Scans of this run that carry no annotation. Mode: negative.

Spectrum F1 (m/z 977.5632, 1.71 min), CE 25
196.037(46),
214.048(61),
226.888(45),
259.242(42),
279.233(812),
303.233(1000),
476.278(461),
500.278(606)

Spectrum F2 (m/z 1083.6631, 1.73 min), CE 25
279.233(675),
504.310(1000),
564.330(79)

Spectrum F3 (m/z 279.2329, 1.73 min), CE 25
226.760(16),
279.233(1000)

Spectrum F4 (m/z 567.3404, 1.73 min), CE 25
226.830(49),
279.233(382),
280.236(1000),
281.239(570),
282.242(504),
505.314(163),
506.314(169),
507.318(979)

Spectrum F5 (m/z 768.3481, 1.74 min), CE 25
112.985(64),
214.048(63),
283.243(302),
303.235(63),
327.233(1000),
375.055(49),
524.278(927)

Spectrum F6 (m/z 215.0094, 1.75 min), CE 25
214.960(7),
215.009(1000),
215.048(6),
215.057(7),
215.128(11)

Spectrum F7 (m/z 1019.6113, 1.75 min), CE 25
214.048(45),
259.242(56),
279.232(167),
303.233(1000),
476.278(113),
500.278(726)

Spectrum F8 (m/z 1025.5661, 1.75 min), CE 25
196.037(74),
214.049(91),
229.195(45),
259.242(58),
283.243(261),
303.233(1000),
327.232(694),
500.278(609),
524.277(723)

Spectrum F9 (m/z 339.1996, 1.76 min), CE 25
150.058(5),
229.145(6),
272.010(6),
301.221(5),
339.200(1000)

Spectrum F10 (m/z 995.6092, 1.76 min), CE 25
214.048(42),
279.233(1000),
476.278(716)

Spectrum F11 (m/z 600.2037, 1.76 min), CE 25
78.958(296),
110.943(48),
115.920(83),
116.927(68),
117.056(53),
141.959(284),
152.995(853),
178.883(80),
179.891(216),
180.900(73),
196.038(79),
196.894(292),
204.923(92),
205.930(151),
222.933(150),
235.918(113),
236.926(76),
247.941(84),
277.952(122),
279.968(276),
295.963(69),
301.237(57),
303.232(273),
359.139(69),
403.126(85),
456.142(68),
457.236(130),
498.261(68),
523.156(172),
540.157(153),
564.184(326),
582.189(324),
596.174(88),
600.203(1000)

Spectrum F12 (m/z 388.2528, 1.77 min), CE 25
97.060(9),
388.253(1000)

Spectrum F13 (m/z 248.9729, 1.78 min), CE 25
151.025(11),
248.973(1000)

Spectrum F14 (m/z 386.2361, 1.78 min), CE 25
110.955(10),
129.944(8),
229.006(10),
386.237(1000)

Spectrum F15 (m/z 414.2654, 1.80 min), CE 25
97.999(35),
104.034(88),
226.931(77),
301.231(49),
384.254(233),
414.267(1000)

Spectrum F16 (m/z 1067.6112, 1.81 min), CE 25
140.011(65),
196.037(69),
214.050(99),
283.243(215),
301.229(62),
303.233(1000),
327.234(531),
500.279(632),
524.279(537),
588.382(45)

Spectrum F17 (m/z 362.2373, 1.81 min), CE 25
202.928(13),
301.208(18),
301.249(11),
329.965(5),
362.237(1000)

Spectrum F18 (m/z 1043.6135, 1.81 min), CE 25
196.037(79),
214.048(95),
259.241(41),
279.234(333),
283.243(281),
303.233(577),
327.233(882),
476.279(196),
500.278(442),
524.278(1000)

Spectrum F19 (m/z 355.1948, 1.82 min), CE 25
101.921(12),
116.927(24),
226.918(40),
301.229(26),
304.954(13),
355.195(1000)

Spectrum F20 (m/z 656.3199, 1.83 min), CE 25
112.985(655),
152.995(171),
196.038(213),
214.048(64),
227.236(131),
229.196(87),
268.059(233),
277.691(43),
283.242(381),
298.002(45),
301.228(85),
327.233(1000),
422.367(48),
524.278(770),
566.287(69),
596.310(64),
610.242(108),
656.321(891)

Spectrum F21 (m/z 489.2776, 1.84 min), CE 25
283.110(1000),
489.274(68)

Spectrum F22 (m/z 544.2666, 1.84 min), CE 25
78.958(67),
152.995(892),
171.006(55),
196.038(45),
279.233(1000),
457.237(274),
476.278(543),
544.268(109)

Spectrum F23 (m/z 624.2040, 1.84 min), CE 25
78.958(319),
110.958(335),
116.927(323),
141.958(324),
152.996(847),
226.985(956),
255.232(520),
279.969(580),
301.208(528),
301.243(546),
360.316(360),
429.967(350),
606.190(459),
624.203(1000)

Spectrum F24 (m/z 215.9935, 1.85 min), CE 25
99.925(5),
144.008(25),
215.993(1000)

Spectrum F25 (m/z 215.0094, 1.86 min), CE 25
214.960(7),
214.970(5),
215.009(1000),
215.048(6),
215.057(6),
215.128(12)

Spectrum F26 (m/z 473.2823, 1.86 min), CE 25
99.924(8),
144.913(5),
159.083(5),
301.220(10),
311.124(5),
416.086(5),
461.992(6),
473.283(1000)

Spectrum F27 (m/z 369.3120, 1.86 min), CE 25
116.927(21),
131.082(412),
228.229(24),
325.323(52),
369.312(1000)

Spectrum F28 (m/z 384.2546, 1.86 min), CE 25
145.098(104),
301.219(137),
314.295(27),
371.319(28),
384.257(1000)

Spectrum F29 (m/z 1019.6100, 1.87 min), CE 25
196.037(71),
214.049(86),
259.243(44),
279.233(269),
283.243(175),
303.233(1000),
327.233(531),
476.278(228),
500.278(691),
524.279(557)

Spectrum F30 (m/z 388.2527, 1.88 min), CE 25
97.060(10),
97.068(6),
388.253(1000)

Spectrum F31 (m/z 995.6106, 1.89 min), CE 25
196.037(42),
259.244(41),
279.233(141),
303.233(1000),
476.278(132),
500.278(657)

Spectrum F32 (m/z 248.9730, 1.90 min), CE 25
227.110(6),
248.973(1000)

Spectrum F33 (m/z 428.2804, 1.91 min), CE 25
75.542(77),
115.379(71),
366.246(101),
384.255(1000),
428.281(379)

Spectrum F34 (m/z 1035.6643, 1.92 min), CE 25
255.233(390),
480.309(1000),
540.331(83)

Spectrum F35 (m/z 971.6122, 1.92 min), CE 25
196.038(44),
279.233(1000),
476.278(929)

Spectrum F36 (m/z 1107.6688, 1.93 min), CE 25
81.020(47),
116.927(162),
144.914(58),
224.069(45),
255.233(300),
283.243(200),
301.225(87),
327.233(427),
427.392(57),
480.310(867),
552.310(1000),
667.756(47)

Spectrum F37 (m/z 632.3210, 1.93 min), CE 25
112.985(286),
152.995(137),
196.037(151),
268.060(155),
301.201(101),
301.241(158),
303.233(1000),
345.302(76),
455.296(73),
500.277(466),
535.700(77),
632.318(509)

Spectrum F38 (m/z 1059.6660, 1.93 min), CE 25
224.069(49),
255.233(336),
279.233(612),
480.309(989),
504.310(1000),
540.330(97),
564.329(80)

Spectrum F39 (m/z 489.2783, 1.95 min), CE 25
283.110(1000),
489.278(103)

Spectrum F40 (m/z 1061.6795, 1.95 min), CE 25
255.233(394),
281.248(784),
480.309(1000),
506.325(908),
540.330(79),
566.347(92)

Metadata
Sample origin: Mus musculus
Instrument: Thermo Q Exactive Plus Orbitrap
Preparation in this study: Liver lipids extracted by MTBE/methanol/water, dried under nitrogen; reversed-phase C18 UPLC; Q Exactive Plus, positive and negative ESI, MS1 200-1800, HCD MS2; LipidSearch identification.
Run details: material: liver; method: negative mode, reversed phase C18; treatment: 24 h fasting, no NAC; genotype: wild type; chromatography: Reversed phase; ACQUITY UPLC CSH C18 (100 x 2.1mm,1.7um)
Study: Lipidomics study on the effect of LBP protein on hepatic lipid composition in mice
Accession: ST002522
